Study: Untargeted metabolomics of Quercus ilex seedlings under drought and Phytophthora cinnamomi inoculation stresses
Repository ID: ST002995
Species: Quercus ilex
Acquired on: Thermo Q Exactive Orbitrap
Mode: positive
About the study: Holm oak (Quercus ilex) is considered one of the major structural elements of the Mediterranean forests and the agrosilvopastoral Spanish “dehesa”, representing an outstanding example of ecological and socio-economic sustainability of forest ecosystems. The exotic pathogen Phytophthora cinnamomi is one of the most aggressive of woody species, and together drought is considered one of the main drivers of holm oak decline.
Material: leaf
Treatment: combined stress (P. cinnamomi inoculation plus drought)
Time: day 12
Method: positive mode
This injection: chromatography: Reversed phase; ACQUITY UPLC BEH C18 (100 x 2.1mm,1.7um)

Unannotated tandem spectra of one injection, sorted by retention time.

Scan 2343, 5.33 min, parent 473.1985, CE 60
#M/Z	Abund
82.919	1
215.119	1
278.113	2
349.105	1
368.123	2
380.124	2
383.108	1
398.134	14
399.138	1
443.178	2
473.197	100

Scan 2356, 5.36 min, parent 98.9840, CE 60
#M/Z	Abund
62.963	1
80.973	3
98.984	100

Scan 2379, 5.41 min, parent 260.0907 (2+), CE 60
#M/Z	Abund
56.965	30
65.039	7
67.054	48
69.070	25
79.054	9
81.070	33
95.049	43
95.086	7
98.975	100
107.086	7
109.101	25
110.975	60
116.986	30
123.117	56
128.986	37
143.001	9
146.997	7
170.996	25
189.007	10
231.018	31
249.028	68
291.038	18

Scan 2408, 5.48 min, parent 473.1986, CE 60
#M/Z	Abund
57.033	1
81.034	1
91.054	1
103.054	1
131.049	1
289.089	1
388.134	2
473.199	100

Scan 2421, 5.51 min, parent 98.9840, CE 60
#M/Z	Abund
62.963	1
80.973	3
98.984	100

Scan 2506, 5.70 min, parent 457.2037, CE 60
#M/Z	Abund
69.033	1
91.054	1
95.049	1
103.054	2
119.048	1
131.049	1
137.059	1
139.879	1
161.059	1
162.067	1
257.988	1
297.113	2
395.204	2
457.204	100

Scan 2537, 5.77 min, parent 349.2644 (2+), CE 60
#M/Z	Abund
69.070	14
79.054	10
96.081	17
97.065	2
113.107	5
114.091	100
115.095	4
209.165	6
227.175	3
228.159	3
322.249	3
435.332	2
453.343	4
566.428	5

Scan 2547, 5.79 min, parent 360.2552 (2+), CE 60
#M/Z	Abund
69.070	19
79.054	17
91.054	5
91.449	5
96.081	16
97.065	4
114.091	100
115.095	4
227.175	5
228.160	5
295.201	17
295.702	5
303.713	8
351.742	29
352.244	11
360.256	9
493.333	8
567.412	5
571.384	7
584.437	7
606.419	11
697.523	6

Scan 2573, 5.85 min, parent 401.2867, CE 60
#M/Z	Abund
84.038	1
105.070	1
117.908	1
152.061	1
171.987	1
315.085	2
330.110	1
401.287	100

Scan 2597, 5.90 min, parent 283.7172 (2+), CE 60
#M/Z	Abund
69.070	11
79.054	8
96.081	17
113.107	6
114.091	100
115.095	4
209.165	8
227.175	3
228.159	3
322.249	6
340.258	2
435.333	4
453.343	6

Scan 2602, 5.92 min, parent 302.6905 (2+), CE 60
#M/Z	Abund
56.965	9
69.070	10
79.054	3
96.081	15
114.091	2
137.060	2
170.049	3
180.601	3
188.060	2
214.632	4
228.138	6
237.144	8
253.164	2
262.170	2
265.123	2
266.669	2
275.675	2
284.680	2
293.686	14
294.186	3
302.691	100
360.195	2

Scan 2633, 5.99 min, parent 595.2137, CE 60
#M/Z	Abund
175.036	6
189.052	3
213.992	2
232.070	3
349.105	6
353.102	2
367.119	5
368.123	16
369.130	4
380.124	12
382.295	2
383.110	5
397.129	2
398.133	68
398.186	2
399.139	14
411.142	3
456.557	2
547.192	2
565.205	8
566.211	3
595.215	100
